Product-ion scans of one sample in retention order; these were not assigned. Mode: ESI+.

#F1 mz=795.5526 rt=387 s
Peak m/z, I(rel)
795.5456, 999
788.1094, 253
733.9532, 235
565.4507, 253
563.3514, 264
546.2268, 327
537.0369, 287
412.1324, 230
372.7219, 276
349.1788, 258
329.1639, 253
309.1935, 253
301.0999, 258
300.8823, 241
259.9421, 241
199.0930, 241
166.1002, 270
122.0375, 241

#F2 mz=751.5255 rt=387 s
Peak m/z, I(rel)
751.5148, 999
718.2822, 56
714.6755, 53
709.3752, 50
684.3929, 48
678.4597, 44
595.4661, 48
582.0888, 44
578.9957, 64
570.2980, 62
556.1703, 65
535.7739, 49
465.1608, 48
406.7886, 45
302.1922, 68
299.1689, 53
297.1619, 48
158.9604, 48

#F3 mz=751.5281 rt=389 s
Peak m/z, I(rel)
751.5211, 999
655.8463, 93
607.8811, 101
577.1918, 132
553.2876, 93
553.0863, 111
475.2512, 104
463.7412, 93
460.1223, 85
385.7758, 91
352.8557, 96
348.2090, 127
328.8716, 85
288.1665, 91
283.8581, 96
217.0407, 98
196.8555, 101
107.9699, 98

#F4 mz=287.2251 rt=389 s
Peak m/z, I(rel)
285.1434, 420
271.1210, 330
268.2024, 350
248.9957, 480
248.1798, 480
240.1690, 460
238.1586, 410
231.1042, 420
191.0240, 310
185.1241, 559
184.1062, 380
180.0803, 529
172.1046, 320
158.0934, 350
127.0101, 629
113.0645, 370
112.1183, 340
111.1197, 999

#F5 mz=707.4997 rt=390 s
Peak m/z, I(rel)
704.5334, 656
619.2001, 656
604.8964, 745
599.1973, 820
562.3694, 656
541.7798, 686
526.2803, 880
525.2862, 999
475.3553, 671
435.1122, 671
383.1573, 641
370.3933, 805
355.6953, 641
297.2375, 864
295.7912, 686
255.0399, 686
231.8673, 835
160.1119, 671

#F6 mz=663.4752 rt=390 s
Peak m/z, I(rel)
657.8969, 785
643.5845, 820
549.3761, 874
490.6953, 749
481.2603, 838
469.0797, 946
439.1991, 785
431.3506, 999
413.4312, 838
377.1758, 749
325.2363, 785
318.1930, 749
316.1407, 731
297.2409, 767
211.8876, 856
189.9911, 785
159.1186, 803
159.0910, 838

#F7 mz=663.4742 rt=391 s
Peak m/z, I(rel)
633.5563, 518
607.3763, 530
573.3733, 555
495.2661, 826
493.1855, 555
482.2410, 555
457.8073, 518
439.4200, 617
420.9807, 641
393.1960, 530
377.2625, 617
375.1738, 543
373.4605, 555
327.7395, 506
288.9308, 568
279.0302, 543
219.1741, 999
182.9011, 506

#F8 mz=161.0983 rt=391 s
Peak m/z, I(rel)
155.0553, 200
147.0809, 370
146.0681, 316
145.0648, 932
133.1156, 208
133.0646, 341
132.0542, 454
131.0506, 999
128.0625, 537
127.0581, 387
119.0874, 262
119.0488, 595
118.0775, 229
115.0576, 420
107.0511, 391
106.0409, 212
103.0527, 512
96.9950, 212

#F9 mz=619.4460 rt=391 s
Peak m/z, I(rel)
619.4391, 999
576.4991, 29
539.6976, 27
515.8586, 30
495.0436, 27
452.3853, 28
449.3552, 28
442.1696, 27
437.2260, 27
425.7927, 28
406.2714, 29
339.2464, 42
331.2259, 37
329.2008, 29
313.2194, 26
313.1929, 26
219.1694, 28
217.0819, 29

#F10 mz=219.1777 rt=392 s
Peak m/z, I(rel)
219.1749, 440
204.1475, 185
203.1427, 999
187.1094, 186
173.0931, 328
161.1320, 207
155.0856, 222
147.0819, 170
145.1011, 267
135.1152, 172
133.1016, 165
131.0844, 171
129.0697, 204
128.0645, 191
119.0861, 203
117.0704, 147
115.0536, 219
105.0704, 350

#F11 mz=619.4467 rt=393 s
Peak m/z, I(rel)
619.4393, 999
616.3513, 34
614.2185, 29
612.6411, 30
437.2468, 53
389.6757, 32
339.2611, 29
331.2212, 79
324.1141, 36
306.0975, 32
295.7983, 30
291.1239, 29
219.1778, 36
188.8654, 34
187.9093, 30
184.8849, 29
179.0536, 29
171.0541, 29

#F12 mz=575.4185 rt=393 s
Peak m/z, I(rel)
575.4115, 999
556.3025, 30
461.4771, 29
455.7274, 25
438.2610, 40
419.2878, 25
398.8162, 29
397.8430, 36
395.7536, 26
393.2161, 32
386.1008, 31
338.7628, 31
335.1750, 27
318.9998, 51
313.3409, 27
261.8779, 27
219.1739, 57
121.0218, 27

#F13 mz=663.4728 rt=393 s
Peak m/z, I(rel)
575.4150, 558
495.2686, 545
495.2532, 519
422.1904, 506
391.2409, 480
383.1463, 999
378.8415, 545
355.1516, 649
343.1324, 545
341.1738, 571
334.6942, 480
321.1433, 480
291.2462, 636
289.0662, 584
219.1778, 480
177.1148, 545
129.9905, 701
123.0799, 649

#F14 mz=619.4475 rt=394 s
Peak m/z, I(rel)
617.3839, 853
592.0327, 962
501.1064, 744
477.0797, 835
431.0076, 744
430.0041, 926
376.6711, 781
375.0813, 744
373.8411, 781
344.7968, 999
324.1747, 962
300.8203, 708
259.1343, 872
222.9090, 981
178.9976, 799
133.0581, 799
119.0874, 781
115.0796, 853

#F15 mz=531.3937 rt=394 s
Peak m/z, I(rel)
529.2615, 413
460.3059, 689
454.8182, 586
422.4313, 528
416.7076, 712
398.1802, 390
389.7422, 448
378.2061, 505
350.1020, 436
349.1771, 999
313.2139, 436
294.9976, 471
288.9205, 390
265.1148, 448
242.9619, 448
229.1116, 482
203.0555, 436
113.0433, 540

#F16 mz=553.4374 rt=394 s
Peak m/z, I(rel)
551.3503, 818
518.3611, 654
451.2639, 726
443.2036, 926
406.2832, 818
386.8712, 999
314.0845, 745
310.8618, 854
309.2186, 854
305.0569, 726
277.8278, 708
232.1765, 745
218.9449, 836
203.0300, 854
184.8766, 799
181.0538, 654
158.9706, 999
133.0841, 726

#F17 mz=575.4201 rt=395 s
Peak m/z, I(rel)
572.4102, 615
555.4570, 615
529.3527, 807
464.7229, 788
454.6735, 749
427.3623, 577
402.7003, 653
377.2195, 653
335.1562, 634
323.1647, 577
322.9501, 634
290.8111, 672
288.9203, 999
260.8413, 807
223.1258, 615
188.9553, 634
133.0833, 827
121.0413, 884

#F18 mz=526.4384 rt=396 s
Peak m/z, I(rel)
361.1814, 494
339.7593, 529
305.8672, 400
301.1316, 588
285.9542, 599
279.9815, 482
258.8586, 470
247.7941, 423
237.2502, 482
235.8849, 482
199.9222, 529
192.9432, 576
187.0560, 411
186.8818, 517
185.8927, 400
171.0981, 599
133.0839, 999
131.0841, 435

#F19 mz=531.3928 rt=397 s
Peak m/z, I(rel)
531.3861, 999
525.9465, 89
487.3543, 95
424.9586, 73
378.2019, 87
349.2270, 73
329.1999, 105
322.8248, 73
315.6947, 71
306.0308, 83
277.9171, 77
268.0620, 89
262.9478, 119
258.3240, 99
250.1746, 71
186.0908, 81
109.1040, 89
105.0001, 77

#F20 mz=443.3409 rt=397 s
Peak m/z, I(rel)
351.8167, 535
323.2183, 607
303.8307, 624
279.2126, 535
261.1339, 946
258.0714, 607
253.1488, 892
249.0551, 874
245.0073, 660
242.9213, 838
213.0304, 678
157.0864, 660
154.0924, 749
152.8153, 535
150.0940, 874
146.9964, 857
135.0814, 624
115.9609, 999

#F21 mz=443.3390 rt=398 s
Peak m/z, I(rel)
434.8092, 728
422.0797, 745
415.8223, 796
377.0227, 694
367.7245, 762
351.8470, 829
331.8707, 728
312.2290, 829
261.1331, 999
258.8492, 728
248.2237, 745
245.0574, 728
231.0649, 745
230.9348, 829
208.2472, 728
175.1389, 677
133.0834, 728
127.0079, 796

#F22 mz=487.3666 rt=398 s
Peak m/z, I(rel)
485.3621, 807
441.2783, 557
421.8548, 595
403.2200, 730
384.0071, 672
360.8489, 615
360.3311, 595
312.7456, 903
312.2178, 692
302.1024, 999
279.1996, 557
266.1756, 903
264.9140, 576
216.9381, 788
193.1563, 692
191.8722, 807
173.9556, 864
168.1407, 788

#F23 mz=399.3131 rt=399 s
Peak m/z, I(rel)
399.3090, 999
397.2389, 114
397.1760, 147
387.3451, 114
337.1232, 120
326.3608, 40
325.0856, 130
283.1109, 80
277.1548, 127
265.1537, 137
257.2857, 107
244.1765, 120
236.8551, 154
217.0876, 157
205.0829, 137
190.0377, 107
153.0246, 167

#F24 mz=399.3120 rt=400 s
Peak m/z, I(rel)
397.1842, 666
343.2171, 876
322.1391, 666
301.0933, 806
249.1152, 929
231.0711, 631
224.1440, 649
217.1046, 596
201.9510, 683
184.1198, 701
179.0989, 754
179.0430, 736
175.0126, 649
158.8828, 771
156.1377, 999
137.1039, 683
121.1028, 701
97.9677, 876

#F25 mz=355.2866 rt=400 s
Peak m/z, I(rel)
310.6761, 999
288.1971, 526
230.0556, 614
217.1142, 316
184.8984, 736
181.0325, 772
167.1486, 999
158.8828, 421
132.0797, 982
117.0524, 929
114.9580, 526

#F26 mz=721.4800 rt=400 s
Peak m/z, I(rel)
678.4345, 584
603.5367, 615
573.0731, 584
541.7941, 646
534.1955, 692
533.9839, 692
473.8511, 815
437.2781, 523
406.2433, 677
388.7842, 600
386.1671, 523
369.9226, 507
344.1358, 600
294.0653, 538
209.0235, 999
184.8855, 523
115.0370, 692
111.0776, 769

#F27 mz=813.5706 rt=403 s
Peak m/z, I(rel)
811.5561, 453
811.3765, 305
810.5594, 555
810.4878, 370
809.5480, 999
663.9851, 462
550.2014, 305
491.0872, 324
471.9760, 342
415.7933, 509
386.1859, 361
363.1432, 361
326.8999, 426
321.1283, 389
294.0340, 407
277.0682, 389
225.0086, 555
156.9517, 453

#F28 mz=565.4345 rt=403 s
Peak m/z, I(rel)
563.4548, 211
563.3669, 999
535.2622, 279
507.0489, 265
502.0953, 285
481.7375, 211
406.8445, 224
386.3189, 224
366.0809, 306
363.8907, 299
357.1828, 285
356.2281, 279
294.1637, 231
270.1024, 238
266.1460, 299
252.8765, 394
218.9240, 204
121.0806, 340

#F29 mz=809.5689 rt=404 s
Peak m/z, I(rel)
807.8533, 659
766.4348, 744
721.4583, 680
630.7522, 786
610.3605, 680
568.6063, 701
560.7040, 786
449.1894, 829
442.4865, 935
342.8549, 850
315.1570, 850
311.1384, 744
297.9167, 956
291.1366, 701
274.8231, 723
226.9531, 999
175.9454, 680
140.1452, 999

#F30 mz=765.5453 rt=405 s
Peak m/z, I(rel)
765.5341, 999
763.4580, 134
692.6340, 146
611.6702, 155
592.7543, 116
591.5386, 122
569.2861, 131
534.1397, 134
498.3565, 119
474.9820, 149
471.0429, 125
457.8962, 125
437.1653, 113
385.1818, 113
324.8056, 122
307.8162, 113
221.8553, 122
107.9678, 119

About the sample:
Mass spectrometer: maXis
Dose: 10 µM
Run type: standard
Extract: methanol
Data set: NIH Pharmacologically Active Library
